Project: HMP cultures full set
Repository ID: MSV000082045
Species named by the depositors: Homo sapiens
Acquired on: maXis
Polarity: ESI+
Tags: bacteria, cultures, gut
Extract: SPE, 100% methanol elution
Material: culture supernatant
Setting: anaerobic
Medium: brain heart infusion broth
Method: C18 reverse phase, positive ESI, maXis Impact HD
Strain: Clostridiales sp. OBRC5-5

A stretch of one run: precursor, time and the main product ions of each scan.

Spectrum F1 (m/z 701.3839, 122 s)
249.1196 / 100 | 250.1234 / 14 | 475.2534 / 11 | 476.2531 / 6

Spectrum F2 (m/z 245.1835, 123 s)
84.0394 / 7 | 86.0933 / 100 | 120.0780 / 7 | 129.0996 / 7 | 130.0444 / 7 | 132.0899 / 10 | 135.0673 / 6 | 136.0829 / 10 | 159.0295 / 5 | 181.0950 / 13 | 184.1559 / 8 | 199.1768 / 7 | 219.0814 / 7 | 228.0982 / 10 | 235.0593 / 7 | 245.1844 / 37

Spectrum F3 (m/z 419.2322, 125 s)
84.0783 / 13 | 86.0582 / 8 | 86.0970 / 14 | 110.0663 / 10 | 113.0695 / 8 | 115.0503 / 8 | 120.0769 / 10 | 127.0381 / 7 | 127.0856 / 30 | 138.0537 / 10 | 140.0821 / 8 | 155.0789 / 48 | 155.1007 / 11 | 170.0897 / 7 | 171.0696 / 13 | 172.1016 / 7 | 183.1446 / 9 | 187.1066 / 100 | 189.1160 / 7 | 197.1006 / 23 | 198.1064 / 13 | 205.0960 / 9 | 214.1256 / 23 | 227.1198 / 12 | 241.1256 / 23 | 244.1259 / 52 | 245.1273 / 9 | 329.6606 / 7 | 354.2214 / 11 | 356.1981 / 14 | 360.7107 / 11 | 384.1979 / 15 | 410.2304 / 8 | 410.7238 / 19 | 417.1762 / 9 | 417.6663 / 8

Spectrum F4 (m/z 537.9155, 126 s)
86.0569 / 33 | 86.0934 / 14 | 87.0598 / 10 | 101.0687 / 13 | 115.0848 / 10 | 120.0742 / 15 | 124.0798 / 9 | 127.0813 / 11 | 130.0981 / 11 | 136.0721 / 19 | 143.0806 / 89 | 145.0541 / 18 | 171.0748 / 26 | 172.1027 / 12 | 173.0551 / 48 | 175.1186 / 16 | 177.1022 / 24 | 197.0913 / 10 | 242.1133 / 18 | 272.1211 / 9 | 288.0825 / 67 | 310.1426 / 14 | 314.1437 / 11 | 331.1597 / 100 | 332.1632 / 21 | 350.1926 / 42 | 350.6920 / 13 | 399.1937 / 13 | 400.2034 / 10 | 411.1921 / 11 | 416.2220 / 55 | 436.2215 / 16 | 442.2219 / 22 | 442.8861 / 12 | 480.5554 / 11 | 535.2530 / 12

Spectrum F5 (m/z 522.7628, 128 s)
84.0424 / 18 | 84.0779 / 26 | 86.0584 / 12 | 86.0948 / 98 | 120.0798 / 28 | 129.1006 / 30 | 130.0473 / 13 | 131.1207 / 13 | 147.0783 / 10 | 148.0584 / 31 | 155.0806 / 12 | 171.0753 / 10 | 185.0914 / 23 | 187.1049 / 17 | 217.0809 / 11 | 235.0920 / 35 | 240.1303 / 22 | 242.1508 / 27 | 244.1277 / 12 | 257.1605 / 10 | 286.1385 / 10 | 297.1245 / 13 | 314.1334 / 16 | 332.1440 / 100 | 333.1466 / 18 | 355.1641 / 9 | 356.1862 / 20 | 357.1758 / 30 | 391.7169 / 19 | 392.2210 / 15 | 431.2064 / 12 | 435.2600 / 10 | 440.2351 / 11 | 472.2412 / 20 | 496.2401 / 9 | 513.7601 / 14

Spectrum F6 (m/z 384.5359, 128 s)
84.0434 / 43 | 86.0943 / 13 | 101.0699 / 25 | 110.0689 / 94 | 120.0783 / 8 | 126.0541 / 7 | 136.0719 / 13 | 138.0654 / 8 | 155.0911 / 45 | 155.1174 / 7 | 166.0604 / 12 | 175.0951 / 9 | 181.0970 / 8 | 183.1476 / 27 | 197.1254 / 20 | 199.1086 / 13 | 207.1232 / 9 | 211.1431 / 16 | 217.1150 / 21 | 229.1530 / 15 | 235.1165 / 8 | 237.1275 / 15 | 249.0963 / 10 | 259.1351 / 24 | 266.1231 / 44 | 267.1254 / 7 | 270.8153 / 10 | 286.1749 / 41 | 287.1803 / 9 | 296.1588 / 21 | 301.1580 / 11 | 314.1725 / 18 | 315.1506 / 58 | 339.1985 / 12 | 363.1760 / 100 | 363.6787 / 26

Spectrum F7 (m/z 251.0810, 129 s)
84.0734 / 8 | 93.0691 / 8 | 120.0823 / 7 | 128.0506 / 5 | 130.0647 / 9 | 131.0630 / 6 | 138.0773 / 9 | 145.0857 / 9 | 157.0752 / 8 | 170.0578 / 6 | 175.0932 / 11 | 191.0702 / 8 | 235.1071 / 6 | 251.0812 / 100

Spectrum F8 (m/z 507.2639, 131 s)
83.0587 / 2 | 84.0411 / 1 | 84.0795 / 8 | 102.0536 / 1 | 110.0698 / 40 | 111.0718 / 2 | 120.0784 / 3 | 127.0826 / 2 | 129.1010 / 11 | 130.0853 / 3 | 138.0618 / 2 | 147.1125 / 5 | 155.0836 / 3 | 185.0912 / 2 | 226.1536 / 3 | 231.1097 / 2 | 240.1322 / 3 | 244.1636 / 25 | 245.1652 / 3 | 248.1488 / 2 | 266.1588 / 8 | 267.1596 / 2 | 312.1477 / 2 | 346.6774 / 1 | 371.6886 / 5 | 372.1853 / 3 | 377.1925 / 4 | 385.6818 / 2 | 395.1974 / 3 | 420.2122 / 2 | 420.7158 / 2 | 434.2041 / 2 | 438.7342 / 3 | 488.2823 / 2 | 498.2550 / 2 | 507.2650 / 100

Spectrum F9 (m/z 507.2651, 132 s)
83.0587 / 3 | 84.0784 / 8 | 93.0435 / 2 | 101.1054 / 2 | 104.0507 / 2 | 110.0695 / 36 | 111.0723 / 2 | 116.0671 / 2 | 120.0792 / 4 | 129.1000 / 10 | 138.0626 / 2 | 147.1121 / 3 | 155.0905 / 3 | 205.0950 / 2 | 217.1321 / 3 | 226.1255 / 2 | 226.1525 / 3 | 240.1294 / 3 | 244.1640 / 29 | 245.1665 / 3 | 248.1492 / 2 | 266.1595 / 10 | 377.1875 / 5 | 385.6906 / 2 | 386.1827 / 2 | 395.2061 / 2 | 420.2177 / 3 | 420.7139 / 3 | 434.2096 / 2 | 438.7311 / 3 | 439.2339 / 2 | 488.2850 / 2 | 498.2535 / 2 | 498.7647 / 2 | 504.2580 / 2 | 507.2648 / 100

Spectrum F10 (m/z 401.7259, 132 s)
84.0424 / 8 | 84.0791 / 40 | 85.0821 / 3 | 91.0529 / 5 | 101.0701 / 3 | 101.1052 / 5 | 115.0855 / 6 | 119.0459 / 4 | 129.1000 / 20 | 130.0482 / 12 | 136.0735 / 44 | 137.0760 / 4 | 147.0745 / 31 | 155.1154 / 5 | 172.1426 / 3 | 181.0961 / 4 | 181.1325 / 8 | 182.1264 / 6 | 183.1119 / 3 | 183.1468 / 7 | 197.1257 / 3 | 200.1387 / 5 | 227.1011 / 16 | 233.1307 / 5 | 244.1276 / 100 | 245.1300 / 10 | 247.1454 / 3 | 261.1228 / 10 | 264.1673 / 3 | 266.1680 / 5 | 271.2128 / 4 | 281.1958 / 8 | 282.1829 / 3 | 299.2061 / 27 | 300.2110 / 3 | 396.2601 / 12

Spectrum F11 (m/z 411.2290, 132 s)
84.0774 / 8 | 86.0948 / 100 | 87.0992 / 5 | 110.0674 / 8 | 112.0850 / 9 | 115.0857 / 11 | 120.0786 / 17 | 129.0994 / 15 | 136.0738 / 28 | 143.1168 / 6 | 185.0968 / 5 | 185.1643 / 99 | 186.1671 / 10 | 188.1047 / 4 | 203.1005 / 35 | 204.1108 / 5 | 209.1053 / 5 | 213.1564 / 22 | 227.1120 / 23 | 233.1598 / 4 | 240.1260 / 4 | 243.1145 / 5 | 244.1403 / 8 | 244.1657 / 7 | 283.6853 / 5 | 296.1853 / 6 | 309.1788 / 4 | 335.1873 / 7 | 338.8453 / 12 | 339.1866 / 5 | 353.2030 / 4 | 361.6958 / 14 | 362.1956 / 4 | 402.2292 / 7 | 407.2018 / 4 | 411.2254 / 5

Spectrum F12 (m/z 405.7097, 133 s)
84.0425 / 5 | 84.0792 / 8 | 86.0941 / 2 | 91.0523 / 13 | 101.0678 / 4 | 119.0477 / 11 | 120.0784 / 9 | 129.0999 / 17 | 130.0482 / 5 | 136.0735 / 100 | 137.0770 / 8 | 147.0420 / 9 | 147.0743 / 11 | 181.0952 / 12 | 202.0829 / 3 | 227.1000 / 4 | 239.1469 / 5 | 240.1351 / 3 | 244.1279 / 33 | 245.1299 / 4 | 257.1601 / 2 | 292.1259 / 6 | 318.6803 / 2 | 387.2057 / 3 | 388.6811 / 4 | 391.1956 / 6 | 397.1965 / 2 | 405.7101 / 4

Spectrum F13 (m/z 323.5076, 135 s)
84.0435 / 14 | 84.0789 / 84 | 86.0944 / 41 | 100.0719 / 7 | 110.0681 / 93 | 115.0862 / 9 | 120.0797 / 100 | 121.0824 / 7 | 129.0989 / 18 | 130.0614 / 12 | 132.0779 / 8 | 136.0741 / 25 | 137.0787 / 8 | 143.0725 / 9 | 156.0730 / 10 | 159.0903 / 26 | 160.0898 / 7 | 166.0858 / 27 | 175.1163 / 6 | 184.1446 / 6 | 195.1184 / 6 | 197.1617 / 6 | 211.1176 / 6 | 235.1407 / 11 | 244.1500 / 7 | 247.1303 / 6 | 249.1574 / 7 | 257.1236 / 7 | 275.1245 / 12 | 280.1668 / 7 | 288.2001 / 9 | 299.1950 / 6 | 302.1462 / 6 | 311.8277 / 10 | 317.8306 / 8 | 321.6644 / 10

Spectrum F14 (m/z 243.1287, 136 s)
84.0417 / 57 | 84.0773 / 13 | 85.0750 / 11 | 86.0946 / 100 | 91.0529 / 45 | 98.0666 / 6 | 110.0485 / 5 | 116.0766 / 6 | 119.0482 / 24 | 120.0792 / 32 | 129.0611 / 8 | 130.0478 / 8 | 132.0786 / 10 | 132.0998 / 80 | 136.0745 / 75 | 136.1771 / 8 | 142.0705 / 6 | 144.1613 / 7 | 147.0433 / 15 | 152.0771 / 6 | 156.0837 / 6 | 159.1010 / 5 | 175.1197 / 25 | 176.1116 / 5 | 180.1386 / 5 | 191.0955 / 5 | 195.1477 / 5 | 197.1264 / 41 | 198.1322 / 9 | 211.1050 / 5 | 217.1407 / 6 | 219.0958 / 5 | 222.0971 / 5 | 228.1889 / 7 | 239.1519 / 5 | 243.1304 / 25

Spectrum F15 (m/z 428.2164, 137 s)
84.0428 / 23 | 84.0780 / 19 | 86.0942 / 38 | 101.0692 / 20 | 102.0535 / 10 | 104.0511 / 12 | 110.0706 / 62 | 120.0760 / 14 | 129.1015 / 26 | 130.0483 / 8 | 136.0752 / 12 | 148.0847 / 9 | 155.0892 / 16 | 166.0585 / 13 | 183.1480 / 19 | 209.0877 / 9 | 217.1166 / 63 | 241.1135 / 15 | 243.1349 / 10 | 252.0772 / 15 | 261.1215 / 8 | 266.1243 / 12 | 269.1070 / 44 | 296.1590 / 20 | 302.1428 / 22 | 314.1695 / 19 | 324.6520 / 11 | 345.1679 / 8 | 363.1765 / 16 | 366.1733 / 14 | 380.1713 / 100 | 380.6723 / 40 | 381.1721 / 16 | 395.2181 / 9 | 397.1643 / 22 | 422.2145 / 9

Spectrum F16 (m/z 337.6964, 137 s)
84.0795 / 64 | 86.0583 / 19 | 86.0947 / 14 | 91.0518 / 7 | 101.1053 / 3 | 110.0697 / 5 | 113.0679 / 3 | 115.0842 / 3 | 116.0689 / 100 | 119.0480 / 4 | 120.0780 / 12 | 129.0996 / 29 | 132.1010 / 7 | 136.0736 / 59 | 155.1157 / 4 | 156.0758 / 3 | 159.0893 / 3 | 171.0757 / 4 | 172.1421 / 4 | 181.1313 / 12 | 182.1294 / 5 | 183.1121 / 4 | 183.1485 / 7 | 197.1285 / 5 | 200.1395 / 4 | 219.1511 / 5 | 233.1279 / 10 | 244.1623 / 3 | 247.1441 / 4 | 261.1231 / 9 | 281.1951 / 8 | 282.1797 / 3 | 297.1889 / 3 | 299.2065 / 42 | 300.2107 / 5 | 302.1678 / 4

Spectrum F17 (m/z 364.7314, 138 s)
84.0430 / 7 | 84.0790 / 83 | 85.0815 / 7 | 86.0948 / 100 | 87.0983 / 4 | 110.0690 / 13 | 112.0844 / 4 | 115.0852 / 4 | 116.0679 / 5 | 120.0788 / 13 | 127.0841 / 4 | 129.1008 / 52 | 136.0736 / 16 | 141.0996 / 17 | 157.1037 / 4 | 169.0970 / 6 | 185.1267 / 5 | 197.1642 / 10 | 199.1058 / 4 | 199.1778 / 9 | 211.1590 / 6 | 220.1804 / 4 | 224.1748 / 6 | 225.1629 / 4 | 227.1749 / 4 | 228.1874 / 6 | 242.1850 / 9 | 276.2143 / 24 | 276.7180 / 7 | 284.7287 / 11 | 311.7336 / 7 | 313.6851 / 6 | 346.6871 / 17 | 347.1901 / 4 | 353.2522 / 5 | 360.7236 / 6

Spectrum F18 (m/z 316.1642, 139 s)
84.0797 / 3 | 86.0942 / 7 | 104.0512 / 18 | 110.0681 / 2 | 112.0858 / 19 | 115.0848 / 3 | 120.0785 / 4 | 125.0692 / 4 | 129.1021 / 3 | 140.0809 / 3 | 141.1007 / 9 | 153.0643 / 4 | 157.1064 / 7 | 183.1234 / 20 | 185.0904 / 5 | 188.0924 / 17 | 195.0744 / 9 | 200.1482 / 21 | 202.0902 / 4 | 210.0890 / 2 | 212.1016 / 4 | 213.0850 / 15 | 227.1119 / 9 | 229.1535 / 28 | 230.1572 / 3 | 255.1100 / 8 | 272.1337 / 100 | 273.1364 / 11 | 292.1644 / 3 | 298.1503 / 3

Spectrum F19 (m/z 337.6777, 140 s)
84.0428 / 11 | 84.0770 / 2 | 86.0591 / 3 | 86.0949 / 5 | 91.0518 / 2 | 110.0683 / 3 | 115.0818 / 3 | 119.0460 / 2 | 120.0786 / 4 | 129.0989 / 3 | 130.0476 / 20 | 136.0739 / 15 | 137.0763 / 2 | 143.1158 / 83 | 144.1198 / 6 | 147.0747 / 23 | 171.1111 / 18 | 227.1010 / 13 | 233.1262 / 19 | 234.1271 / 3 | 244.1272 / 100 | 245.1298 / 12 | 261.1217 / 16 | 262.1225 / 3 | 268.1661 / 4

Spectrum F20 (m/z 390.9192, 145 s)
84.0416 / 8 | 84.0798 / 20 | 86.0949 / 100 | 110.0686 / 14 | 112.0843 / 10 | 115.0842 / 16 | 120.0782 / 56 | 129.0992 / 31 | 136.0733 / 18 | 157.1044 / 11 | 159.1122 / 15 | 183.1481 / 9 | 185.1032 / 13 | 188.0697 / 24 | 205.0962 / 21 | 211.1436 / 9 | 217.1309 / 16 | 229.1551 / 12 | 242.1899 / 68 | 247.1817 / 26 | 249.1554 / 10 | 253.1654 / 26 | 256.1879 / 38 | 285.1972 / 9 | 287.2140 / 23 | 290.7151 / 34 | 291.2153 / 9 | 303.1765 / 8 | 304.7162 / 14 | 305.2137 / 9 | 330.6935 / 50 | 331.1930 / 14 | 353.2227 / 27 | 364.2487 / 21 | 385.2448 / 11 | 390.9176 / 79

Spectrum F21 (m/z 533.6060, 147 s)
84.0427 / 9 | 84.0788 / 12 | 102.0537 / 12 | 110.0692 / 37 | 115.0841 / 4 | 116.0685 / 100 | 117.0720 / 6 | 120.0794 / 6 | 129.1000 / 19 | 136.0735 / 12 | 155.0877 / 4 | 169.1310 / 10 | 197.1264 / 7 | 217.1312 / 7 | 226.1539 / 9 | 227.1007 / 35 | 228.1041 / 6 | 245.1216 / 4 | 248.1496 / 4 | 266.1591 / 12 | 312.1495 / 5 | 320.1642 / 5 | 326.1679 / 8 | 371.6869 / 13 | 372.1890 / 7 | 377.1914 / 7 | 385.6842 / 10 | 386.1862 / 5 | 395.2049 / 6 | 409.8829 / 4 | 419.2115 / 12 | 419.8813 / 4 | 442.9028 / 5 | 443.2393 / 4 | 498.2574 / 4 | 526.2432 / 7

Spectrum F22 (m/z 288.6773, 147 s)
83.0590 / 4 | 86.0946 / 20 | 93.0432 / 3 | 95.0584 / 3 | 110.0693 / 100 | 111.0725 / 5 | 116.0687 / 65 | 117.0718 / 4 | 138.0647 / 3 | 161.1067 / 2 | 178.1320 / 29 | 179.1345 / 2 | 183.1459 / 2 | 206.1275 / 4 | 223.1537 / 37 | 224.1557 / 4 | 251.1484 / 37 | 252.1508 / 5

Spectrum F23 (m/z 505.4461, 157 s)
84.0683 / 4 | 84.1044 / 4 | 86.1196 / 21 | 101.0993 / 5 | 110.1014 / 6 | 115.1216 / 4 | 116.1027 / 7 | 119.0819 / 3 | 120.1143 / 14 | 129.1371 / 5 | 133.0988 / 4 | 136.1136 / 34 | 137.1187 / 5 | 169.1813 / 4 | 183.2013 / 4 | 197.1859 / 7 | 198.1807 / 7 | 213.1483 / 8 | 215.2020 / 6 | 226.1826 / 23 | 227.1870 / 4 | 229.2195 / 100 | 230.1797 / 78 | 230.2247 / 8 | 231.1810 / 7 | 243.2020 / 3 | 244.2024 / 3 | 247.1811 / 3 | 249.2297 / 9 | 251.2242 / 3 | 277.2337 / 7 | 286.2595 / 3 | 325.2773 / 4 | 339.3021 / 5 | 468.3781 / 9 | 505.4411 / 4

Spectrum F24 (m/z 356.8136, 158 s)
86.1204 / 74 | 91.0785 / 8 | 96.1050 / 7 | 112.1168 / 14 | 116.1033 / 15 | 120.1113 / 22 | 125.1445 / 8 | 129.1394 / 8 | 130.1009 / 10 | 136.1161 / 14 | 141.1411 / 19 | 152.1200 / 8 | 153.1458 / 41 | 155.1504 / 57 | 165.1568 / 10 | 169.1482 / 35 | 181.1442 / 9 | 183.1785 / 8 | 183.1999 / 18 | 195.1781 / 9 | 197.1583 / 10 | 199.2383 / 61 | 200.2410 / 7 | 212.2105 / 21 | 217.1962 / 12 | 223.1848 / 8 | 227.2406 / 56 | 228.2428 / 11 | 229.2202 / 100 | 230.2208 / 10 | 240.2142 / 36 | 245.2576 / 19 | 263.2142 / 9 | 269.1847 / 8 | 303.2243 / 10 | 337.2964 / 13

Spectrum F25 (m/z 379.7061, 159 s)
84.0421 / 20 | 86.0947 / 8 | 102.0528 / 54 | 115.0844 / 4 | 118.0843 / 100 | 119.0868 / 5 | 120.0787 / 38 | 141.1003 / 13 | 143.1159 / 60 | 169.0955 / 9 | 169.1312 / 8 | 171.1104 / 46 | 172.1134 / 5 | 183.1106 / 14 | 194.1205 / 8 | 199.1065 / 25 | 217.1321 / 78 | 218.1344 / 11 | 219.1446 / 5 | 227.1002 / 53 | 228.1044 / 5 | 229.1164 / 30 | 229.1526 / 6 | 244.1273 / 5 | 245.1268 / 76 | 246.1307 / 7 | 247.1284 / 7 | 268.1641 / 52 | 269.1646 / 7 | 273.1553 / 5 | 316.1641 / 9 | 326.1689 / 22 | 342.1775 / 8 | 344.1798 / 68 | 345.1819 / 11 | 374.1696 / 7

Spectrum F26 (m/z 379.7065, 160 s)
84.0430 / 27 | 86.0583 / 7 | 86.0943 / 22 | 102.0531 / 45 | 118.0845 / 100 | 120.0799 / 62 | 141.0980 / 13 | 143.1157 / 88 | 169.0963 / 20 | 169.1292 / 10 | 171.0768 / 7 | 171.1113 / 45 | 183.1120 / 22 | 183.1466 / 7 | 194.1225 / 11 | 199.1061 / 34 | 211.1058 / 8 | 211.1468 / 7 | 217.1328 / 91 | 218.1373 / 12 | 227.1003 / 53 | 228.1097 / 8 | 229.1179 / 24 | 230.1183 / 7 | 245.1270 / 81 | 246.1306 / 8 | 247.1224 / 10 | 268.1632 / 47 | 273.1541 / 7 | 316.1619 / 10 | 317.1631 / 8 | 326.1736 / 23 | 327.1644 / 8 | 342.1730 / 8 | 344.1785 / 71 | 345.1772 / 15

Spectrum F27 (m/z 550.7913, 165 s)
84.0426 / 5 | 86.0949 / 24 | 116.0682 / 19 | 120.0781 / 13 | 127.0833 / 6 | 128.1033 / 9 | 133.0592 / 4 | 136.0735 / 22 | 155.0791 / 20 | 155.1138 / 4 | 169.1334 / 4 | 171.1131 / 4 | 183.1461 / 27 | 195.1111 / 4 | 197.1311 / 4 | 211.1428 / 12 | 213.0849 / 5 | 217.1312 / 18 | 229.1529 / 53 | 230.1121 / 100 | 230.1567 / 9 | 231.0986 / 24 | 235.1438 / 15 | 245.1246 / 16 | 252.1321 / 9 | 263.1338 / 12 | 269.1596 / 3 | 310.2066 / 4 | 324.2275 / 6 | 326.2003 / 4 | 337.2189 / 11 | 360.1872 / 4 | 365.2172 / 22 | 366.2200 / 5 | 399.2092 / 6 | 548.2798 / 4

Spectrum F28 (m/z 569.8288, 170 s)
84.0413 / 51 | 86.0943 / 50 | 120.0789 / 100 | 126.0520 / 25 | 132.0978 / 27 | 155.0775 / 15 | 167.1165 / 20 | 171.1483 / 59 | 181.0977 / 13 | 183.1456 / 24 | 185.1639 / 16 | 195.1116 / 26 | 197.1267 / 30 | 199.1067 / 17 | 199.1429 / 55 | 211.1420 / 20 | 213.1212 / 27 | 213.1572 / 13 | 217.1319 / 85 | 227.0990 / 36 | 229.1547 / 58 | 230.1114 / 30 | 244.1349 / 13 | 245.1224 / 87 | 246.1277 / 15 | 261.1406 / 14 | 292.1662 / 18 | 340.6920 / 20 | 341.1942 / 20 | 342.1780 / 50 | 343.1882 / 12 | 358.1960 / 78 | 359.2049 / 24 | 427.2667 / 21 | 455.2615 / 45 | 486.2716 / 16

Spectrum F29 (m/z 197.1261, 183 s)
98.0591 / 12 | 115.0677 / 9 | 124.1066 / 13 | 127.0835 / 9 | 153.1168 / 11 | 154.0702 / 5 | 167.0987 / 11 | 169.1317 / 15 | 197.1272 / 100

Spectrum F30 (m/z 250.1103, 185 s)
124.9988 / 6 | 129.0650 / 7 | 134.0434 / 42 | 165.0240 / 5 | 182.0493 / 60 | 183.0470 / 6 | 194.0509 / 7 | 197.0553 / 8 | 207.1326 / 6 | 209.9856 / 7 | 232.0628 / 5 | 233.1646 / 5 | 246.0095 / 6 | 250.1098 / 100

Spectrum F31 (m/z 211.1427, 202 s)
78.0447 / 6 | 86.0952 / 13 | 98.0578 / 7 | 99.0644 / 6 | 120.0895 / 8 | 123.1093 / 7 | 131.9244 / 6 | 138.1237 / 13 | 140.0873 / 5 | 149.1338 / 7 | 149.9409 / 7 | 154.0710 / 18 | 155.1525 / 13 | 166.0730 / 8 | 173.0478 / 6 | 183.1505 / 15 | 184.1453 / 4 | 211.1407 / 100

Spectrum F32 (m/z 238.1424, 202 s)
85.0503 / 9 | 108.0765 / 9 | 109.0622 / 6 | 111.0817 / 8 | 111.1126 / 6 | 122.0577 / 10 | 129.0145 / 6 | 136.0553 / 7 | 136.1201 / 7 | 137.0929 / 9 | 147.9123 / 6 | 148.0411 / 4 | 148.0614 / 6 | 148.8857 / 5 | 149.0749 / 7 | 151.0617 / 8 | 165.0899 / 5 | 167.0904 / 8 | 178.1204 / 84 | 179.1106 / 4 | 222.9897 / 8 | 238.1387 / 100

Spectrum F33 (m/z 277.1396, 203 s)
81.0722 / 8 | 99.9879 / 7 | 106.0829 / 12 | 123.9964 / 7 | 136.9987 / 11 | 152.9669 / 12 | 154.0597 / 8 | 176.9888 / 5 | 178.9868 / 14 | 193.9570 / 9 | 194.1217 / 10 | 209.0219 / 9 | 213.0962 / 11 | 213.1487 / 8 | 213.9246 / 7 | 266.1371 / 12 | 268.1348 / 7 | 275.2751 / 100 | 277.1372 / 85

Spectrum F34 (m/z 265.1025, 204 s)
81.0685 / 10 | 95.0830 / 7 | 119.0835 / 5 | 123.0490 / 5 | 128.0423 / 9 | 131.0731 / 5 | 164.0818 / 5 | 175.1103 / 5 | 181.0782 / 6 | 183.1171 / 5 | 188.1016 / 5 | 195.1065 / 5 | 200.0799 / 7 | 200.1051 / 5 | 202.1078 / 7 | 206.1102 / 16 | 207.1133 / 5 | 211.1171 / 6 | 213.0845 / 8 | 215.1209 / 31 | 219.1295 / 5 | 223.0715 / 6 | 224.1267 / 22 | 226.2713 / 6 | 229.0040 / 5 | 233.1274 / 76 | 235.1069 / 5 | 238.9216 / 8 | 242.1338 / 62 | 243.1417 / 14 | 250.0904 / 6 | 251.1067 / 6 | 251.1395 / 8 | 253.1942 / 6 | 254.1379 / 10 | 265.1012 / 100

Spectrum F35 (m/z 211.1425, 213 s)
84.9596 / 13 | 98.0590 / 15 | 100.0969 / 14 | 107.0824 / 7 | 139.0735 / 7 | 140.1471 / 9 | 155.1471 / 6 | 164.9498 / 7 | 167.0085 / 6 | 183.0031 / 4 | 211.1415 / 100

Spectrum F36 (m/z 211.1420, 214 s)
86.0975 / 8 | 117.9936 / 7 | 122.9472 / 10 | 125.9850 / 8 | 137.0707 / 8 | 138.1197 / 6 | 140.1574 / 5 | 154.0734 / 5 | 170.0680 / 8 | 193.0969 / 6 | 197.1343 / 9 | 211.1425 / 100

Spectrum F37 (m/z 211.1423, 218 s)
86.0957 / 18 | 97.0250 / 6 | 98.0549 / 10 | 113.0324 / 9 | 114.0889 / 13 | 137.0603 / 5 | 139.1074 / 9 | 140.0503 / 8 | 149.0595 / 5 | 154.0709 / 11 | 154.0922 / 7 | 155.1446 / 5 | 156.0806 / 7 | 166.0463 / 12 | 183.1496 / 6 | 194.0586 / 8 | 211.1408 / 100

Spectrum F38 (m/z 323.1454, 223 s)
84.9591 / 15 | 113.9579 / 9 | 133.1125 / 14 | 140.9897 / 10 | 177.0476 / 10 | 181.1676 / 6 | 191.0800 / 5 | 197.0849 / 8 | 202.1109 / 6 | 204.9327 / 7 | 212.9278 / 7 | 223.9405 / 6 | 251.1227 / 12 | 253.1642 / 8 | 255.9617 / 13 | 283.1317 / 5 | 284.1362 / 8 | 315.1142 / 10 | 321.1419 / 7 | 323.1487 / 100

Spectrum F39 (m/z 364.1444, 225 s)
130.0211 / 2 | 140.9161 / 2 | 165.0666 / 9 | 177.0792 / 2 | 189.0703 / 4 | 190.0619 / 4 | 191.0674 / 4 | 192.0608 / 2 | 201.0474 / 4 | 204.0766 / 4 | 209.0963 / 2 | 210.9946 / 2 | 214.9406 / 2 | 217.0852 / 5 | 217.9427 / 2 | 218.0845 / 12 | 219.0885 / 60 | 220.0917 / 17 | 228.0973 / 3 | 230.0785 / 3 | 232.0928 / 3 | 243.0830 / 6 | 244.0954 / 3 | 247.0851 / 100 | 248.0844 / 7 | 308.1248 / 3 | 318.1132 / 5 | 323.1364 / 2 | 334.1295 / 3 | 335.1280 / 2 | 336.1466 / 56 | 337.1521 / 12 | 364.1463 / 14

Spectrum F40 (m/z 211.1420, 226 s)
84.9572 / 7 | 86.0947 / 16 | 93.0663 / 9 | 98.0553 / 6 | 100.9865 / 8 | 125.9879 / 9 | 138.1255 / 16 | 149.9270 / 5 | 150.8951 / 5 | 155.1553 / 8 | 167.0143 / 6 | 168.0588 / 6 | 183.1469 / 18 | 189.9172 / 9 | 194.1305 / 10 | 201.1043 / 7 | 202.0896 / 8 | 203.0728 / 6 | 209.1279 / 5 | 211.1420 / 100
